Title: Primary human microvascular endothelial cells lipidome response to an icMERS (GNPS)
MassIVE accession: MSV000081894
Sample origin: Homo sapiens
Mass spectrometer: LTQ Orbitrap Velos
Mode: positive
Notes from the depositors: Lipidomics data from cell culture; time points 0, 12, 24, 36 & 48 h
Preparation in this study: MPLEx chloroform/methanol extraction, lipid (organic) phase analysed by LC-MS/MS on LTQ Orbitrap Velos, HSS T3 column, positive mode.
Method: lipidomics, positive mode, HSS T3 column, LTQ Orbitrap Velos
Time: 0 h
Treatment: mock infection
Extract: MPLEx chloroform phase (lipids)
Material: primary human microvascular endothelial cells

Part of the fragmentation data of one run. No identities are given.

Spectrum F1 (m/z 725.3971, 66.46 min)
333.3837|28; 339.9697|28; 351.3817|100; 364.2455|27; 365.2939|21; 667.7228|11; 669.5997|23; 706.7809|20; 707.7357|60; 708.4293|47

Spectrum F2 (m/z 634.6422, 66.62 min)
264.3139|29; 265.2961|42; 266.2707|16; 604.7026|15; 615.9315|9; 616.7061|100; 617.4048|4

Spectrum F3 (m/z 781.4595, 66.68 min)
340.0524|17; 389.4543|45; 407.4470|100; 763.6904|6; 764.5956|19

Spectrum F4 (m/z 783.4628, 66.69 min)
340.0621|19; 342.0203|16; 389.4099|45; 390.4556|31; 391.4264|35; 407.4182|100; 408.4664|78; 409.4479|85; 765.6840|21; 766.4548|48

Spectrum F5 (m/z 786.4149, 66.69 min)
184.0801|100; 392.3007|52; 395.3892|18; 448.4479|13; 474.3652|87; 476.4078|10; 645.6758|13; 699.7372|10; 767.8105|26; 768.8051|49

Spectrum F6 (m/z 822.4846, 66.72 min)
184.1288|47; 467.3913|26; 495.5653|72; 521.4933|39; 523.5797|30; 549.5832|82; 577.6347|36; 605.6505|100; 681.9009|14; 804.8925|35

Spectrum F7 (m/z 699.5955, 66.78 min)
269.2694|5; 357.3114|45; 375.2622|15; 429.2918|100; 681.5668|41

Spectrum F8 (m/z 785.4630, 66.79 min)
184.1131|19; 341.9865|16; 390.4377|38; 407.3511|23; 408.4467|77; 409.4182|100; 411.4773|18; 766.8078|21; 767.7880|40; 768.5533|40

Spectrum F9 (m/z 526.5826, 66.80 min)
269.1565|15; 270.2353|10; 296.8118|9; 297.9526|22; 507.5215|10; 508.3231|100

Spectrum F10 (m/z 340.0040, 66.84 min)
91.0084|5; 104.0164|4; 105.0241|5; 121.0194|5; 130.9915|58; 196.9834|13; 218.9854|5; 230.0215|4; 276.0430|58; 340.0051|100

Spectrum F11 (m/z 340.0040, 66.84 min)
104.1162|17; 124.0744|5; 130.8928|9; 196.9345|12; 219.0626|10; 263.0493|29; 276.0829|100; 304.3590|9; 322.3403|17; 323.3359|4

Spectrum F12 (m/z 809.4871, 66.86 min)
184.1176|25; 419.4048|24; 667.7423|30; 668.7487|47; 752.7552|17; 753.7409|100; 773.8820|15; 790.8977|38; 791.8730|68; 792.7366|33

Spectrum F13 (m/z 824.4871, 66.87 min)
184.0936|70; 495.4576|25; 505.5513|21; 551.6232|61; 579.6296|100; 683.6597|35; 684.5995|30; 788.8421|23; 805.9829|21; 806.8991|57

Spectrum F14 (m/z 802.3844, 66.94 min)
184.0462|82; 489.3825|11; 517.4938|11; 617.6005|11; 629.6074|8; 661.6929|100; 741.8888|7; 742.8010|7; 783.8193|55; 784.8789|30

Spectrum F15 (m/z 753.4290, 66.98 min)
339.9608|26; 361.3578|43; 379.3892|100; 392.3058|22; 393.3934|15; 696.6339|37; 697.6234|24; 734.7555|22; 735.7477|37; 736.4857|31

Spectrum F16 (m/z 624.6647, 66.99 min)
267.3076|22; 268.2936|20; 296.3601|9; 300.3219|51; 323.3966|18; 324.3792|22; 356.4402|100; 605.7617|23; 606.7383|66; 607.7143|21

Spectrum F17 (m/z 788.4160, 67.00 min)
184.0637|100; 392.4062|10; 476.4598|6; 603.5488|46; 647.6769|79; 769.8460|19; 770.7664|22; 771.8059|5

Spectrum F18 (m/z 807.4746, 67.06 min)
184.0737|100; 185.0774|26; 186.0779|11; 340.0052|55; 371.0474|15; 372.0511|5; 373.0446|5; 415.4302|6; 433.4409|12

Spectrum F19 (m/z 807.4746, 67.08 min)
184.0504|16; 339.9891|27; 371.0308|14; 433.4608|17; 594.2560|7; 622.3042|7; 636.3665|8; 751.6608|8; 788.8363|10; 790.3987|100

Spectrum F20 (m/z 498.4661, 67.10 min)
339.4002|61; 483.4735|100

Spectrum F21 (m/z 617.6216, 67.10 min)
95.0854|59; 97.1010|38; 109.1012|100; 113.0598|74; 123.1169|93; 137.1327|89; 151.1484|68; 155.1070|45; 165.1641|35; 617.6124|72

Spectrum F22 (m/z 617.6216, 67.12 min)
281.2526|11; 295.2782|10; 309.2893|11; 323.3051|12; 337.3438|10; 351.3899|10; 365.3545|13; 407.3955|13; 435.4418|11; 599.6769|100

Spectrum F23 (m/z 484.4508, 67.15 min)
483.3404|2; 483.4402|59; 483.5457|1; 484.2696|1; 484.3361|1; 484.4502|100; 484.5602|1; 484.5892|1; 484.6551|1

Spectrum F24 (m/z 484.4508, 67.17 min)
287.2197|100; 466.5003|95; 467.4800|61

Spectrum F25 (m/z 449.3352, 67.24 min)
141.1572|98; 148.8608|11; 151.1611|11; 289.1653|37; 290.2119|100; 291.1518|74; 308.3348|34; 309.3461|39; 365.3793|9; 393.3802|15

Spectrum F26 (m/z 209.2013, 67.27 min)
139.1812|7; 149.0727|100; 167.0674|65; 191.0597|79

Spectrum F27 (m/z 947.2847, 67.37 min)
147.9156|5; 184.0735|100; 279.0635|5; 307.3078|4; 366.0775|5; 406.3067|4; 664.7416|4; 670.0486|5; 741.5827|4; 815.9764|4

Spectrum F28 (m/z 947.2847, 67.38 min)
454.3381|30; 599.6528|47; 613.4942|78; 649.4902|37; 829.8367|29; 887.7579|39; 888.7352|53; 893.8459|59; 928.9301|97; 929.8578|100

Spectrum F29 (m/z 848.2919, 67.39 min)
149.0450|51; 184.0736|86; 221.0847|100; 222.0850|21; 223.0812|19; 225.0433|68; 239.0951|35; 281.0514|28; 295.1032|21; 299.0620|24

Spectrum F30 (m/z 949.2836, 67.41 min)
601.5160|47; 613.5145|77; 615.6071|29; 649.6179|24; 893.6193|25; 895.9289|45; 913.8397|64; 931.0370|88; 932.0149|100; 939.7952|25

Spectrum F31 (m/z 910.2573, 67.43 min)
355.0826|33; 356.1129|23; 357.0757|36; 429.1046|45; 430.1201|50; 431.1108|100; 432.1554|52; 433.0966|39; 891.9818|24; 893.1690|20

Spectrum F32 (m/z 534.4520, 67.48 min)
294.3404|6; 296.3507|22; 464.5501|7; 474.4715|9; 490.5202|6; 499.5161|6; 504.7610|8; 515.7416|7; 516.5714|100; 517.4714|44

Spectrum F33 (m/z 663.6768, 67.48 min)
439.2034|15; 495.2664|100; 551.3292|83; 607.3932|30; 645.6700|4

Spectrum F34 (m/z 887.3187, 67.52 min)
184.0587|35; 702.8287|20; 745.8370|18; 826.9362|31; 827.9221|32; 851.0427|24; 852.0103|20; 869.0142|100; 869.9890|97; 870.9850|24

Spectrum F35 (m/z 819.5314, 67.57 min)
321.9774|17; 445.4526|58; 462.8461|7; 463.5367|100; 801.9700|5; 802.6414|11

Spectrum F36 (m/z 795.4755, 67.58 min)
339.9928|15; 403.4542|39; 421.4289|100; 777.8783|8; 778.5306|14

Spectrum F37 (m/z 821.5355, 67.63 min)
321.9166|16; 323.9857|14; 445.4698|64; 446.4972|34; 447.4732|52; 463.4739|87; 464.5105|60; 465.4698|100; 803.8388|24; 804.5484|29

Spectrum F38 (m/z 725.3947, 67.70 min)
253.9761|40; 333.3418|29; 351.3309|100; 364.2382|50; 365.2654|28; 453.4855|27; 669.6407|30; 706.7922|57; 707.6990|94; 708.5578|59

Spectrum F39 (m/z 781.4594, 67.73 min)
340.0216|17; 389.4446|45; 407.4277|100; 746.7803|4; 762.6527|5; 763.9872|19; 764.6453|14

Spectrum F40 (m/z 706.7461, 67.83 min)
184.0736|100; 706.7460|13

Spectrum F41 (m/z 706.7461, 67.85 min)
184.0744|25; 565.6794|4; 646.7086|5; 648.7103|17; 660.6658|5; 661.8461|4; 670.9209|7; 671.7858|7; 688.7621|100; 689.7490|58

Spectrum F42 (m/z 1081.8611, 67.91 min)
669.5200|35; 780.4663|30; 781.5705|73; 826.6047|17; 1022.0792|50; 1046.3337|18; 1063.2487|17; 1064.1002|100; 1065.0017|31; 1072.9465|20

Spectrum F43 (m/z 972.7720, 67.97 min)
353.2646|11; 355.3265|13; 383.2463|20; 437.3745|15; 439.3660|38; 467.3317|100; 483.4745|23; 609.4818|24; 796.5687|16; 814.6795|18

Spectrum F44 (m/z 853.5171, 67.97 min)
146.9823|11; 184.0736|100; 185.0774|8; 648.6368|10; 793.6149|6; 794.6107|15; 795.7923|12

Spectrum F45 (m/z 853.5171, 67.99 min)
479.5492|100; 793.7358|13; 794.7145|25; 795.9192|16; 835.1060|11; 836.4014|90

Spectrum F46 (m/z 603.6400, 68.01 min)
265.2081|40; 321.2274|11; 393.3380|7; 477.4562|8; 519.5734|11; 529.5355|7; 545.6389|10; 547.5630|7; 561.5936|9; 585.6465|100

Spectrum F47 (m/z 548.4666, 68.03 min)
123.0979|6; 137.1181|5; 265.3013|7; 282.3315|14; 300.3682|5; 308.3495|9; 506.7319|5; 529.6519|18; 530.6312|100; 531.6742|27

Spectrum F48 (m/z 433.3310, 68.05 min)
127.0958|66; 141.1454|78; 149.0056|28; 275.2117|100; 288.2107|10; 289.1626|93; 293.1811|28; 307.2838|28; 415.3996|22; 416.3275|9

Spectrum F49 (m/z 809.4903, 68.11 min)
339.9854|17; 417.4557|53; 435.4244|100; 436.4173|5; 791.8557|5; 792.5164|10

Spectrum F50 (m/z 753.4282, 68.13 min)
339.9973|5; 361.4286|7; 379.4041|20; 392.2412|4; 641.7392|11; 696.6964|35; 697.6648|100; 735.7906|8; 736.5942|5

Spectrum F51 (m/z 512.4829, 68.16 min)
282.3269|26; 494.5007|76; 495.4347|100

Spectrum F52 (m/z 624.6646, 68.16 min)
267.2688|28; 268.2722|29; 269.2756|5; 270.3160|5; 296.3301|5; 323.3316|22; 324.3351|29; 325.3380|7; 352.3943|5; 624.6641|100

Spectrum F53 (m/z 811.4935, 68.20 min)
339.9673|20; 341.0465|6; 342.1072|12; 417.5092|47; 419.5160|41; 435.5095|100; 436.5225|79; 437.5298|82; 793.4241|20; 794.4836|35

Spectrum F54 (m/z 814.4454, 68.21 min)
184.0322|75; 437.5287|28; 476.4438|27; 502.4714|28; 543.4847|30; 547.6094|22; 629.5712|100; 795.8631|61; 796.8316|56; 797.7687|49

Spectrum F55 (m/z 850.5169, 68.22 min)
184.1122|64; 495.4310|26; 549.5591|56; 576.5936|25; 577.6433|52; 661.8069|25; 804.9761|26; 815.9139|64; 832.9952|100; 833.9274|72

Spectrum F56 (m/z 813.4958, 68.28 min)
184.0462|100; 342.0641|28; 418.4728|49; 419.4754|86; 435.4473|46; 436.4692|90; 439.5024|28; 795.1315|48; 795.8534|69; 796.6090|70

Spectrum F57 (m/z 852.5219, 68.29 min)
184.0736|100

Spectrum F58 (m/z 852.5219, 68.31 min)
184.0864|37; 533.4812|25; 579.5196|48; 607.6274|28; 793.6107|100; 795.9712|19; 796.6926|51; 833.9507|36; 834.9141|97; 835.9131|31

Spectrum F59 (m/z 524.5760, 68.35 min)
506.6646|100; 507.6794|14

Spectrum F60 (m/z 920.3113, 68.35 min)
147.0660|10; 149.0452|52; 207.0328|17; 221.0849|100; 225.0434|76; 239.0954|41; 281.0515|41; 295.1036|20; 299.0623|35; 355.0706|12

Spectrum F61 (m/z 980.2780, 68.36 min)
149.0451|81; 221.0848|92; 225.0434|64; 281.0514|98; 285.0100|38; 299.0622|90; 341.0183|90; 355.0705|100; 359.0290|89; 415.0373|47

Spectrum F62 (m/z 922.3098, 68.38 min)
149.0451|75; 207.0327|21; 221.0848|96; 222.0851|21; 225.0434|100; 226.0433|23; 227.0394|18; 239.0953|40; 281.0515|41; 299.0620|36

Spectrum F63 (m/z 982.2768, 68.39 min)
149.0452|89; 221.0848|100; 225.0434|65; 239.0951|34; 281.0515|93; 299.0623|87; 341.0185|70; 343.0157|35; 355.0708|71; 359.0287|70

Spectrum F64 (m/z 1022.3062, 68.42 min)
615.8010|21; 684.7663|18; 685.8145|18; 947.2369|19; 962.3098|24; 964.1084|22; 965.1774|31; 966.1284|33; 1005.1426|100; 1006.2509|96

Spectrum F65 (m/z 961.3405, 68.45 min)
184.0737|100; 239.0237|4; 255.0178|9; 421.2366|5; 439.2357|16; 691.5202|13; 923.7717|6; 924.7686|15; 925.7749|8; 943.7999|5

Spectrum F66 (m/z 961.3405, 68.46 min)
902.0095|6; 923.9093|5; 925.0228|12; 925.9177|42; 926.9691|28; 943.1841|21; 943.9398|100; 944.8843|73

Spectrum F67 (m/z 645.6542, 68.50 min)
337.3550|10; 379.3655|10; 393.3992|11; 435.4394|12; 449.4448|10; 477.4695|10; 519.5107|10; 561.5721|10; 609.7602|11; 627.7053|100

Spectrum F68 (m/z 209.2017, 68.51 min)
148.9864|100; 167.0160|53; 191.0119|93

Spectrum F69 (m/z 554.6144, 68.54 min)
296.8535|17; 297.8978|37; 536.1195|100

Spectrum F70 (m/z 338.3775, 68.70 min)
184.1727|6; 268.2136|4; 279.1937|4; 282.3388|12; 303.3753|53; 320.3140|7; 321.3557|100

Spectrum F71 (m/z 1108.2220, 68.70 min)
296.3318|5; 297.3351|7; 552.6094|16; 553.6124|66; 554.6154|100; 555.6185|69; 556.6210|20

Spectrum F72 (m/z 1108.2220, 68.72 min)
552.9995|24; 554.0073|100; 554.7587|79; 555.5652|51; 556.5487|10

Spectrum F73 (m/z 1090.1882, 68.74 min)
282.3161|14; 296.3317|38; 297.3351|8; 300.3266|5; 520.5824|7; 534.5989|7; 538.5929|99; 539.5962|46; 552.6086|100; 553.6118|50

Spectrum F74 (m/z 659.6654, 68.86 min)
267.2191|9; 323.3035|10; 337.2910|10; 351.3136|11; 365.3224|9; 393.3703|11; 407.3283|10; 421.4003|9; 449.3966|9; 641.6942|100

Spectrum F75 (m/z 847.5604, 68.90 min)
321.9995|13; 473.5399|70; 491.5254|100; 662.7422|8; 829.9333|6; 830.6929|8

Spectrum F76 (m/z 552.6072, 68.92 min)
300.3739|5; 534.7164|100; 535.7079|37

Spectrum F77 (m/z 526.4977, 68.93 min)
507.6874|100

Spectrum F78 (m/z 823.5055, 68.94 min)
339.9972|15; 431.3815|59; 448.3901|4; 449.4763|100; 767.8174|7; 804.8743|6; 805.9400|19; 806.6378|8

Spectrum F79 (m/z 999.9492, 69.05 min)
371.2239|20; 747.5980|21; 938.2146|15; 940.0748|33; 942.0059|17; 954.2662|20; 982.0415|100; 982.9460|21; 983.8810|32; 990.7742|24

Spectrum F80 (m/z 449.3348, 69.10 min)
85.0769|25; 100.1261|26; 141.1456|59; 142.1619|49; 143.1566|15; 289.2139|19; 290.2108|77; 291.2830|100; 308.2529|19; 431.4927|33

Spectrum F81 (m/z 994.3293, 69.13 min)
147.0660|11; 149.0452|53; 207.0330|14; 221.0849|100; 225.0435|78; 239.0953|42; 281.0515|39; 295.1034|18; 299.0623|37; 355.0710|11

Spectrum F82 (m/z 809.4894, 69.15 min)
184.0802|6; 339.9963|18; 417.4246|57; 435.4010|100; 735.7581|6; 749.7662|10; 774.7817|5; 790.7731|11; 791.8148|35; 792.5826|13

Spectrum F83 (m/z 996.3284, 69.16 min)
149.0451|61; 207.0325|20; 221.0847|100; 222.0846|24; 223.0811|15; 225.0433|85; 226.0433|14; 239.0954|43; 281.0514|36; 299.0613|30

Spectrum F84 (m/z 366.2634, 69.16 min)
98.9133|6; 145.1072|6; 147.9107|7; 197.0600|100; 320.2933|8; 321.3000|13; 331.8245|5; 359.1418|7; 366.2671|25

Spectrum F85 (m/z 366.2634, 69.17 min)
240.2337|15; 249.2412|17; 308.9632|72; 311.2408|29; 324.3949|16; 330.3999|32; 331.3883|17; 340.1487|16; 348.4088|100; 349.3094|80

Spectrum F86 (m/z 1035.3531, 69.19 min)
553.7206|26; 615.6630|15; 947.9914|22; 978.0451|40; 979.0815|14; 1018.1047|100; 1019.1169|87; 1019.8965|19; 1027.3046|17; 1027.9525|18

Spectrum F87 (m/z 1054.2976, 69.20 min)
149.0451|71; 221.0848|88; 225.0432|51; 281.0513|66; 285.0100|40; 299.0621|64; 341.0186|47; 355.0708|100; 356.0711|41; 359.0290|50

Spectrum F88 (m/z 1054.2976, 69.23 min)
149.0451|65; 221.0848|76; 225.0433|56; 281.0513|71; 285.0103|41; 299.0622|74; 341.0184|49; 355.0705|100; 359.0286|49; 415.0374|34

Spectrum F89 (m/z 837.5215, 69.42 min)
340.0141|17; 445.4988|68; 462.8151|10; 463.5285|100; 819.9164|6; 820.5980|11

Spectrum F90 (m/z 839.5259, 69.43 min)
445.4738|59; 446.5089|31; 447.4943|58; 463.5065|91; 464.5106|63; 465.5131|100; 762.5897|15; 792.6255|22; 821.9181|16; 822.5464|25

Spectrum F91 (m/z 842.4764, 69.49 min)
521.4774|16; 543.4512|19; 549.4488|73; 569.4660|20; 571.4960|22; 577.5051|31; 597.5244|19; 657.5674|16; 825.1077|22; 825.7600|100

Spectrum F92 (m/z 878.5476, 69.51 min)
124.9994|5; 184.0735|100; 597.4917|5

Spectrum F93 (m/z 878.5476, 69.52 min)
184.1075|26; 493.4269|28; 579.6348|40; 595.5686|36; 597.5529|100; 598.5993|60; 599.6434|33; 819.7540|23; 859.8773|54; 860.9178|90

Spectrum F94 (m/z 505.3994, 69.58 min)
111.1499|5; 123.1235|5; 193.2101|7; 253.1358|5; 267.3364|10; 392.6962|7; 486.9495|8; 487.5909|100; 488.6572|8; 496.9591|11

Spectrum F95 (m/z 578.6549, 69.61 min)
294.3161|62; 324.3633|71; 560.6143|100; 561.6176|22

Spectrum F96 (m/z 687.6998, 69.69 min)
435.4094|9; 463.4468|8; 477.4911|10; 505.4620|10; 519.5259|10; 547.5174|10; 561.5634|9; 603.5978|10; 651.7317|11; 669.7045|100

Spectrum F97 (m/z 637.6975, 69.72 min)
259.2054|8; 300.3261|5; 301.3304|3; 356.3863|2; 567.6342|2; 581.2411|3; 591.6285|25; 618.6754|2; 619.7112|2; 637.7042|100

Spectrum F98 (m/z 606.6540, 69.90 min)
284.3434|100; 298.3716|7; 326.3828|8; 588.7435|31; 589.7559|15

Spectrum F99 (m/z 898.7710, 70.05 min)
439.4118|14; 465.4318|28; 467.4327|50; 551.5791|100; 600.5928|30; 601.5960|30; 711.7286|16; 722.7371|35; 880.9809|18; 881.8910|90

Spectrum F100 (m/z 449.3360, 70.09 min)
99.1338|23; 143.1015|23; 149.1359|14; 289.2054|38; 290.3023|92; 291.2231|100; 308.2422|36; 309.3383|35; 431.3130|39; 432.3826|15

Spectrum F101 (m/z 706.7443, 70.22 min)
622.7172|4; 632.7751|4; 653.6850|13; 670.8302|4; 671.7456|100; 688.7919|16; 689.7448|29

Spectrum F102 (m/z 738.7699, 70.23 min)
439.3430|20; 650.7899|13; 655.8039|18; 673.7770|33; 680.7561|15; 685.7443|21; 687.8875|15; 703.7063|49; 720.7581|100; 721.7558|45

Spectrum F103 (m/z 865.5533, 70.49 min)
340.0370|16; 473.5575|73; 490.9030|11; 491.5755|100; 847.9698|5; 848.6713|9

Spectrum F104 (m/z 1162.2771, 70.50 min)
581.0241|55; 581.7216|100; 582.4579|51

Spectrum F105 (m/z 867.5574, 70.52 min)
339.9617|14; 342.0705|11; 473.5732|45; 474.5517|38; 475.5363|66; 491.5198|78; 492.5551|53; 493.5292|100; 849.8685|21; 850.5316|21

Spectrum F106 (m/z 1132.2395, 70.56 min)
552.7073|94; 553.5630|14; 580.7048|100; 581.5123|17

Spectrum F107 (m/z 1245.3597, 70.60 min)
580.7460|62; 581.6808|54; 664.7844|91; 665.8089|100; 679.9584|5; 1185.3528|4; 1227.0244|6; 1245.3500|10

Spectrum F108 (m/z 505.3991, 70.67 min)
95.0852|80; 97.1007|65; 97.9858|38; 105.0287|36; 109.1008|86; 123.1167|100; 137.1329|73; 233.2023|40; 268.1470|43; 381.1291|43

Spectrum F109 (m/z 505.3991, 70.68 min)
123.1357|6; 253.2294|6; 319.2920|8; 421.4958|9; 487.5939|100; 488.4617|15; 497.9324|7

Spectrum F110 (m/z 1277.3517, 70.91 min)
281.0616|41; 282.1155|13; 324.9758|15; 341.0006|35; 355.0908|100; 356.0567|43; 429.1175|84; 430.1285|47; 503.1581|49; 504.1591|30

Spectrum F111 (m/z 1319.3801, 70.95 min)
627.7048|33; 683.6844|30; 714.7317|49; 742.7614|34; 916.0079|35; 1242.0924|31; 1261.4197|29; 1276.2175|30; 1300.6262|42; 1302.3541|100

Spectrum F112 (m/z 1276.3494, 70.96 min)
281.0093|37; 324.9365|14; 326.9974|8; 340.9982|34; 355.0534|99; 359.0577|10; 415.0495|11; 429.0837|100; 503.0850|55; 1259.2502|9

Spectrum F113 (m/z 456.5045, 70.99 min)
300.3267|28; 301.3299|100; 302.3331|89

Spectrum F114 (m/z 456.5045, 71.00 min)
300.4292|28; 301.3662|100; 302.3188|90

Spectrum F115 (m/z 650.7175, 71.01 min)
153.1060|4; 295.3104|5; 300.2888|9; 310.3053|16; 370.3607|7; 398.3566|5; 632.8442|17; 633.6856|86; 650.7257|100

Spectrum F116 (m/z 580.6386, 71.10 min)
268.3621|9; 296.3895|19; 324.4457|22; 352.4726|11; 562.7311|100; 563.7028|45

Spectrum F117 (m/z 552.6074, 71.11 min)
296.3255|65; 297.3416|8; 300.3431|7; 534.6486|100; 535.6360|40

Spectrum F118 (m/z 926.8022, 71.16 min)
467.4786|43; 483.4539|17; 495.4647|26; 511.5040|15; 551.6029|14; 579.6334|100; 655.6771|21; 739.8020|30; 909.0120|24; 909.9381|63
